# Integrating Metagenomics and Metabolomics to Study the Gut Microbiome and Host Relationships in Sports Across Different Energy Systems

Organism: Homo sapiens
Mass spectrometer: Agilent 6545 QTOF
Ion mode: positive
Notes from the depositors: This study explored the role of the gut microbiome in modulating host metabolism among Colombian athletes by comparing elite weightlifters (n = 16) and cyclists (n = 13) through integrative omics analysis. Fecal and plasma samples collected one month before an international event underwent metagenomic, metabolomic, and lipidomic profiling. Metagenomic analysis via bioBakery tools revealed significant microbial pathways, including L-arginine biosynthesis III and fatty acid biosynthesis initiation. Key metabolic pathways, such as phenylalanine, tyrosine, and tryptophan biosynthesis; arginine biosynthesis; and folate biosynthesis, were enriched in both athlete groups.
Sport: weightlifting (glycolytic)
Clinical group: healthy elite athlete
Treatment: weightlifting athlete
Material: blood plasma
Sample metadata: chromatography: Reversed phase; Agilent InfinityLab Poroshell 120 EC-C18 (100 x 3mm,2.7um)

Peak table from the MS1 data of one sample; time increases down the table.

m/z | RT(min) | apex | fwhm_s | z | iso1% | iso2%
789.490 | 12.06 | 1.5e3 | 4 | 2 | 143 | -
840.467 | 12.06 | 1.4e3 | 4 | - | - | -
809.352 | 12.06 | 1.2e3 | 7 | - | - | -
578.275 | 12.08 | 5.6e3 | 6 | 1 | 50 | 55
485.265 | 12.08 | 5.4e3 | 8 | 1 | 27 | -
606.308 | 12.08 | 3.3e3 | 7 | - | - | -
1024.680 | 12.08 | 3.2e3 | 3 | - | - | -
240.099 | 12.08 | 3.1e3 | 7 | - | - | -
559.803 | 12.08 | 2.6e3 | 6 | - | - | -
600.433 | 12.08 | 1.9e3 | 21 | - | - | -
619.279 | 12.08 | 1.4e3 | 8 | - | - | -
611.244 | 12.09 | 4.4e3 | 6 | 1 | 35 | -
1054.604 | 12.09 | 3.1e3 | 4 | - | - | -
605.279 | 12.09 | 2.6e3 | 9 | - | - | -
476.375 | 12.09 | 2.0e3 | 4 | - | - | -
1092.589 | 12.09 | 1.9e3 | 6 | 1 | 61 | -
604.270 | 12.09 | 1.8e3 | 10 | - | - | -
645.268 | 12.09 | 1.6e3 | 11 | 1 | 52 | -
831.333 | 12.09 | 1.6e3 | 9 | - | - | -
809.645 | 12.09 | 1.2e3 | 21 | 1 | 69 | -
277.180 | 12.11 | 3.1e3 | 4 | - | - | -
428.374 | 12.11 | 2.5e3 | 8 | - | - | -
417.336 | 12.11 | 1.9e3 | 4 | - | - | -
627.262 | 12.11 | 1.6e3 | 11 | - | - | -
690.264 | 12.11 | 1.6e3 | 13 | - | - | -
669.202 | 12.11 | 1.5e3 | 10 | - | - | -
556.406 | 12.11 | 1.5e3 | 10 | - | - | -
161.096 | 12.11 | 1.3e3 | 15 | - | - | -
81.938 | 12.13 | 1.4e3 | 13 | - | - | -
225.131 | 12.13 | 1.3e3 | 10 | - | - | -
414.357 | 12.13 | 1.3e3 | 5 | - | - | -
798.535 | 12.13 | 1.3e3 | 14 | - | - | -
796.585 | 12.13 | 1.2e3 | 22 | - | - | -
132.102 | 12.14 | 1.2e3 | 18 | - | - | -
135.080 | 12.14 | 1.2e3 | 4 | - | - | -
87.924 | 12.14 | 1.2e3 | 32 | - | - | -
71.940 | 12.16 | 2.8e3 | 23 | - | - | -
392.315 | 12.16 | 1.8e3 | 6 | - | - | -
114.092 | 12.16 | 1.6e3 | 4 | - | - | -
118.097 | 12.16 | 1.3e3 | 22 | - | - | -
